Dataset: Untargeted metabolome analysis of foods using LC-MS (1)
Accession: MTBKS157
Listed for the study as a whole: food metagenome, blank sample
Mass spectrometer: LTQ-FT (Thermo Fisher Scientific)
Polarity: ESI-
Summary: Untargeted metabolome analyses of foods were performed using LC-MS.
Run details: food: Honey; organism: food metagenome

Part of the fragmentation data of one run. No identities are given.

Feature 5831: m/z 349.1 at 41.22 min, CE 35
INTENSE, above 25% of base peak: 187.1
MODERATE, 5-25%: 259.1 281.1 289.2 303.1 331.1
FAINT, below 5%: 125.0 160.9 229.1

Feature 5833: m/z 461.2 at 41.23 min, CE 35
INTENSE, above 25% of base peak: 281.2
MODERATE, 5-25%: 237.2
FAINT, below 5%: 415.2

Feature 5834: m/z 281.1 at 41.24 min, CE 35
INTENSE, above 25% of base peak: 237.1
MODERATE, 5-25%: 171.1 207.0 219.1
FAINT, below 5%: 123.0 189.1 201.2

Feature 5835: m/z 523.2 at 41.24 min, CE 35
INTENSE, above 25% of base peak: 363.3 435.3
MODERATE, 5-25%: 201.2 345.3 405.3 465.3 507.2
FAINT, below 5%: 199.1 361.2

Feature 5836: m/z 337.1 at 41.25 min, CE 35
INTENSE, above 25% of base peak: 191.0
MODERATE, 5-25%: 163.0 192.0

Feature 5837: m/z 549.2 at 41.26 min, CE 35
INTENSE, above 25% of base peak: 349.3 387.1 459.4 489.3 503.3 505.3 531.2
MODERATE, 5-25%: 180.7 327.2 348.5 350.4 369.2 374.3 386.3 405.4 429.2 510.6 532.2

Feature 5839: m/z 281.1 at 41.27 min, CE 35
INTENSE, above 25% of base peak: 237.1
MODERATE, 5-25%: 171.1 207.2 219.1
FAINT, below 5%: 123.1 189.1 201.1

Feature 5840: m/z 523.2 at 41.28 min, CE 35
INTENSE, above 25% of base peak: 363.2
MODERATE, 5-25%: 199.0 201.1 345.3 405.1 435.3 465.3 507.3
FAINT, below 5%: 434.5

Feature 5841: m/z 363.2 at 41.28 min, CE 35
INTENSE, above 25% of base peak: 201.2 273.1 303.1 345.3
MODERATE, 5-25%: 143.0 243.1
FAINT, below 5%: 327.0 344.3

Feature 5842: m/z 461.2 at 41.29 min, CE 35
INTENSE, above 25% of base peak: 281.3 282.2
FAINT, below 5%: 238.2

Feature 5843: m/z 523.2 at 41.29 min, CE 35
INTENSE, above 25% of base peak: 344.3 361.1 362.3 433.3 434.3 464.2 506.3
MODERATE, 5-25%: 199.1 200.1 325.3 343.1 416.1 463.2 480.4 505.6
FAINT, below 5%: 324.2 404.3 504.1

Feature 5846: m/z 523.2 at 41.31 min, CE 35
INTENSE, above 25% of base peak: 363.3
MODERATE, 5-25%: 201.2 345.2 362.3 405.2 434.4 435.3 465.3 507.3
FAINT, below 5%: 344.1 495.0 506.4

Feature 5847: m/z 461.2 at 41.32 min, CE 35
INTENSE, above 25% of base peak: 281.2 282.2
MODERATE, 5-25%: 238.3 300.1 416.2 418.1 444.3
FAINT, below 5%: 179.2 288.3 349.5 372.3 386.6 419.4 431.9 434.2 445.3

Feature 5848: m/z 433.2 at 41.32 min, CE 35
INTENSE, above 25% of base peak: 387.2
MODERATE, 5-25%: 161.1 225.2 415.2
FAINT, below 5%: 389.2

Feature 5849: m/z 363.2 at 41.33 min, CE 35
INTENSE, above 25% of base peak: 201.1 273.1 303.2 345.1
MODERATE, 5-25%: 143.1
FAINT, below 5%: 243.0 333.2

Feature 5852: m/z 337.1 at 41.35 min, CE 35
INTENSE, above 25% of base peak: 191.0
FAINT, below 5%: 163.0

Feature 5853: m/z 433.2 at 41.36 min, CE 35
INTENSE, above 25% of base peak: 387.2
MODERATE, 5-25%: 161.0 225.2 415.3

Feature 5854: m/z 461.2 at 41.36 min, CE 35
INTENSE, above 25% of base peak: 281.4 282.3
MODERATE, 5-25%: 238.1 418.4 444.2
FAINT, below 5%: 300.1 416.2 419.3 434.2

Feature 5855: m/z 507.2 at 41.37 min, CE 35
INTENSE, above 25% of base peak: 345.1 417.3 489.2
MODERATE, 5-25%: 268.8 297.2 301.2 309.4 327.1 373.4 387.4 411.2 418.1 461.3 463.3 471.1 485.9 488.2 490.2

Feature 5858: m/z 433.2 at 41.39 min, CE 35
INTENSE, above 25% of base peak: 387.3
MODERATE, 5-25%: 161.0 225.2 415.2

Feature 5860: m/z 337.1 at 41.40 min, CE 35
INTENSE, above 25% of base peak: 191.0
MODERATE, 5-25%: 163.0

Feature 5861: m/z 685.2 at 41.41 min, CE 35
INTENSE, above 25% of base peak: 361.2 523.2
MODERATE, 5-25%: 199.1 271.1 301.1 362.2 445.2 463.2 464.2 505.3 524.3 625.3 667.3
FAINT, below 5%: 302.2 403.2 433.1 503.3 607.3

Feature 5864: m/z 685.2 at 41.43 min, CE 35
INTENSE, above 25% of base peak: 361.1 362.2 523.2 524.2
MODERATE, 5-25%: 199.1 271.0 301.1 302.0 403.2 445.1 463.0 464.2 667.2 668.4
FAINT, below 5%: 223.2 503.3 505.2 626.2

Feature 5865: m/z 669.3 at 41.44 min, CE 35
INTENSE, above 25% of base peak: 281.2
MODERATE, 5-25%: 237.2
FAINT, below 5%: 489.2 649.4

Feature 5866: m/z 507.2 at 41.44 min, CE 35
INTENSE, above 25% of base peak: 327.2 345.2 461.3 471.3 489.2
MODERATE, 5-25%: 290.3 309.2 359.4 387.3 411.3 417.2 418.3 419.4 429.2 445.2 447.1 463.2 490.3

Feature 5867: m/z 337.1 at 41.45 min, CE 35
INTENSE, above 25% of base peak: 191.1
MODERATE, 5-25%: 163.1

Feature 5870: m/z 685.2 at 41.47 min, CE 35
INTENSE, above 25% of base peak: 361.2 523.2
MODERATE, 5-25%: 199.1 271.1 301.1 302.2 362.2 445.1 463.2 464.2 524.2 667.3
FAINT, below 5%: 503.3 668.3

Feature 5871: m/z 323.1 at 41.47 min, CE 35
INTENSE, above 25% of base peak: 113.0 143.0 161.0 233.0 305.2
MODERATE, 5-25%: 101.0 130.9 179.0 203.0 221.0 235.1 263.1 275.0 277.1 293.1
FAINT, below 5%: 118.9 125.1 167.0

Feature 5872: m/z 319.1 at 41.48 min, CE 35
INTENSE, above 25% of base peak: 161.0
MODERATE, 5-25%: 100.9 143.0 157.0 259.1 301.2
FAINT, below 5%: 223.0 229.2 275.2 283.2 289.1 299.0

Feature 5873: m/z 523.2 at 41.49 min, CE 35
INTENSE, above 25% of base peak: 361.2 362.2 433.2 434.2 506.2
MODERATE, 5-25%: 199.1 200.1 343.2 344.3 403.2 404.2 416.2 463.3 464.3 505.5
FAINT, below 5%: 379.2 494.2 507.3

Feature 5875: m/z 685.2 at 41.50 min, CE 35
INTENSE, above 25% of base peak: 301.1 361.2 523.1
MODERATE, 5-25%: 199.1 271.0 403.3 445.1 463.2 667.4
FAINT, below 5%: 241.1 503.1 505.3

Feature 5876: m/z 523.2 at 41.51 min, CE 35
INTENSE, above 25% of base peak: 199.1 361.3 433.2 505.2
MODERATE, 5-25%: 301.1 343.1 403.2 463.3
FAINT, below 5%: 415.2

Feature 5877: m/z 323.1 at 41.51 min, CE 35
INTENSE, above 25% of base peak: 101.0 143.0 161.0 233.0 305.1
MODERATE, 5-25%: 113.0 118.9 131.0 179.1 203.1 221.0 235.2 275.0 277.1
FAINT, below 5%: 159.0 167.1 251.1 279.2

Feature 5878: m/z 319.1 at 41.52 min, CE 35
INTENSE, above 25% of base peak: 160.9 301.2
MODERATE, 5-25%: 101.0 143.0 157.1 259.1 275.2 283.3 299.2
FAINT, below 5%: 223.2 229.2 273.1

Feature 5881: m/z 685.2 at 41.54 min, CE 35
INTENSE, above 25% of base peak: 301.2 361.2 523.2
MODERATE, 5-25%: 199.1 271.1 445.1 463.2 667.3
FAINT, below 5%: 403.3 503.2

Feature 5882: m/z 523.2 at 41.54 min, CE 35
INTENSE, above 25% of base peak: 199.1 343.2 361.2 433.2 505.1
MODERATE, 5-25%: 301.1 403.2 463.2
FAINT, below 5%: 325.2 415.3

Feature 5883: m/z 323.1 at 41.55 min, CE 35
INTENSE, above 25% of base peak: 113.0 161.0 233.0 305.2
MODERATE, 5-25%: 100.9 119.0 143.0 179.0 203.0 221.0 235.2 263.0 277.2 279.0 304.4
FAINT, below 5%: 128.9 154.9 275.2

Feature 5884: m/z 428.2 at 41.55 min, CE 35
INTENSE, above 25% of base peak: 280.2 324.1

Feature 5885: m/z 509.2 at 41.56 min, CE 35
INTENSE, above 25% of base peak: 303.2 347.3 491.3
MODERATE, 5-25%: 161.0 346.3 371.4 463.2 465.2
FAINT, below 5%: 185.2 329.1 345.2 419.3 473.2

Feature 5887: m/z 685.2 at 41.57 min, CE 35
INTENSE, above 25% of base peak: 361.1 523.2
MODERATE, 5-25%: 199.1 271.0 301.2 445.1 463.2 667.3
FAINT, below 5%: 403.3 503.2

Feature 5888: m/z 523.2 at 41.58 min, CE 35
INTENSE, above 25% of base peak: 343.1 361.3 433.2 505.1
MODERATE, 5-25%: 199.1 301.0 403.2 463.3
FAINT, below 5%: 155.1

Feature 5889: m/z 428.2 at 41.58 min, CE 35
INTENSE, above 25% of base peak: 280.2 324.1

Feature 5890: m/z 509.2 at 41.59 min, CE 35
INTENSE, above 25% of base peak: 303.2 347.2 491.3
MODERATE, 5-25%: 160.9 329.1 346.2 371.2 463.3 465.2
FAINT, below 5%: 159.0 490.2

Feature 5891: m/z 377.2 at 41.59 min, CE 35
INTENSE, above 25% of base peak: 179.0 331.2 359.1
MODERATE, 5-25%: 113.0 143.1 160.6 161.2 198.9 287.0 297.4 311.3 323.1 329.5 333.0 341.2 347.1 349.4 362.5

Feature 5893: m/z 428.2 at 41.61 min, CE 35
INTENSE, above 25% of base peak: 280.2 324.1

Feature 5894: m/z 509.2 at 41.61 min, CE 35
INTENSE, above 25% of base peak: 303.2 347.2 463.3 491.3
MODERATE, 5-25%: 161.0 371.3 465.3 490.6
FAINT, below 5%: 245.0 345.4 418.4 436.4 449.0

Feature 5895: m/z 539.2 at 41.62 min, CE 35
INTENSE, above 25% of base peak: 493.4

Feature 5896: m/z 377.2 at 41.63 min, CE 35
INTENSE, above 25% of base peak: 178.9 331.2
MODERATE, 5-25%: 137.0 143.0 160.8 201.0 215.0 287.1 317.1 333.2 341.1 357.1 358.4 359.2
FAINT, below 5%: 199.2 277.2 311.2 349.3

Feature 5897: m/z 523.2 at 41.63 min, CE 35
INTENSE, above 25% of base peak: 361.2 362.2 434.2 506.3
MODERATE, 5-25%: 199.1 200.0 343.1 344.3 403.3 404.3 433.2 463.2 464.3 505.4
FAINT, below 5%: 302.2 378.6 480.2 507.1

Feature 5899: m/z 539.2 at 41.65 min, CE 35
INTENSE, above 25% of base peak: 493.3

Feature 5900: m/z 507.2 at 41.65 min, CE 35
INTENSE, above 25% of base peak: 327.2 345.1 417.1 447.1 489.2
MODERATE, 5-25%: 161.0 183.0 201.2 255.0 285.3 300.3 363.3 373.2 387.3 445.3 461.3 463.1 471.2

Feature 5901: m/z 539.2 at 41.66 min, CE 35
INTENSE, above 25% of base peak: 494.3
MODERATE, 5-25%: 493.3

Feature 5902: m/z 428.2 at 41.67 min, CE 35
INTENSE, above 25% of base peak: 280.2 324.1 325.1
MODERATE, 5-25%: 281.2

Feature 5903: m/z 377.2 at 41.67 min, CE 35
INTENSE, above 25% of base peak: 161.1 164.1 179.0 317.1 331.0 332.8 333.4 359.2
MODERATE, 5-25%: 143.0 154.9 195.0 255.1 311.2 340.6 341.4 349.1 357.1 360.3

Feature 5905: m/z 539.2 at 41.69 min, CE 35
INTENSE, above 25% of base peak: 493.3

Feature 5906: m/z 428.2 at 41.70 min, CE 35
INTENSE, above 25% of base peak: 280.2 324.1 325.2
MODERATE, 5-25%: 281.2

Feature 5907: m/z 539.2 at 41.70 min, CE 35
INTENSE, above 25% of base peak: 494.3
MODERATE, 5-25%: 493.2

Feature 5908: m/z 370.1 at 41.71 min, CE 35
INTENSE, above 25% of base peak: 324.1
MODERATE, 5-25%: 323.1

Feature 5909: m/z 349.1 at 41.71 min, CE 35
INTENSE, above 25% of base peak: 187.1 289.1
MODERATE, 5-25%: 259.0 331.2
FAINT, below 5%: 161.0 229.1

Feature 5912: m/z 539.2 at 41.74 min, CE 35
INTENSE, above 25% of base peak: 494.4
MODERATE, 5-25%: 493.5

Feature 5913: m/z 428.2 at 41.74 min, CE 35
INTENSE, above 25% of base peak: 280.2 324.1 325.1
MODERATE, 5-25%: 281.2

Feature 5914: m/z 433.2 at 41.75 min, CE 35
INTENSE, above 25% of base peak: 387.2
MODERATE, 5-25%: 415.2

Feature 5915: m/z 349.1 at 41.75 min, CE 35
INTENSE, above 25% of base peak: 187.1 289.2
MODERATE, 5-25%: 259.0 331.2
FAINT, below 5%: 229.1 305.2

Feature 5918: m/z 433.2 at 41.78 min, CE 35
INTENSE, above 25% of base peak: 387.2
FAINT, below 5%: 415.3

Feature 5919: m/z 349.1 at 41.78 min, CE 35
INTENSE, above 25% of base peak: 187.0 289.2
MODERATE, 5-25%: 259.0 331.1
FAINT, below 5%: 161.0 229.2

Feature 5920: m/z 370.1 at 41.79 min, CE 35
INTENSE, above 25% of base peak: 324.2
MODERATE, 5-25%: 323.2

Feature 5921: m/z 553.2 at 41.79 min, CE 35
INTENSE, above 25% of base peak: 373.4 391.3 462.1 463.3 493.3 507.3 535.3
MODERATE, 5-25%: 269.1 275.2 343.0 355.2 365.4 435.2 457.0 473.5 509.2 523.3 536.2

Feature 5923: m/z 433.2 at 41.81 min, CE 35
INTENSE, above 25% of base peak: 387.2

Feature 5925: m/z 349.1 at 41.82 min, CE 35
INTENSE, above 25% of base peak: 187.1 289.1
MODERATE, 5-25%: 259.0 331.1
FAINT, below 5%: 229.2 305.2

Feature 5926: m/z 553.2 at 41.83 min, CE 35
INTENSE, above 25% of base peak: 373.2 391.2 421.4 426.8 455.3 507.2 509.3 522.6 533.3 535.3
MODERATE, 5-25%: 227.1 361.6 374.3 419.3 463.3 473.3 481.4 489.5

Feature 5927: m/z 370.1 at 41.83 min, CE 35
INTENSE, above 25% of base peak: 324.3
MODERATE, 5-25%: 323.4

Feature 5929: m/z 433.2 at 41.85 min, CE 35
INTENSE, above 25% of base peak: 387.2 388.2

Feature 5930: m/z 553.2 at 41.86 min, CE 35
INTENSE, above 25% of base peak: 363.1 373.1 383.4 391.1 402.3 463.4 505.4 507.3 533.0 534.9 535.5
MODERATE, 5-25%: 229.0 241.0 344.3 419.4 433.1 495.3 523.4

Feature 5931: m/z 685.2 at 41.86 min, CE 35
INTENSE, above 25% of base peak: 503.3 504.2 654.4
MODERATE, 5-25%: 199.1 343.3 361.2 362.3 463.1 505.3 523.3 524.3 667.3 668.3
FAINT, below 5%: 221.1 235.2 323.1 344.3 464.3
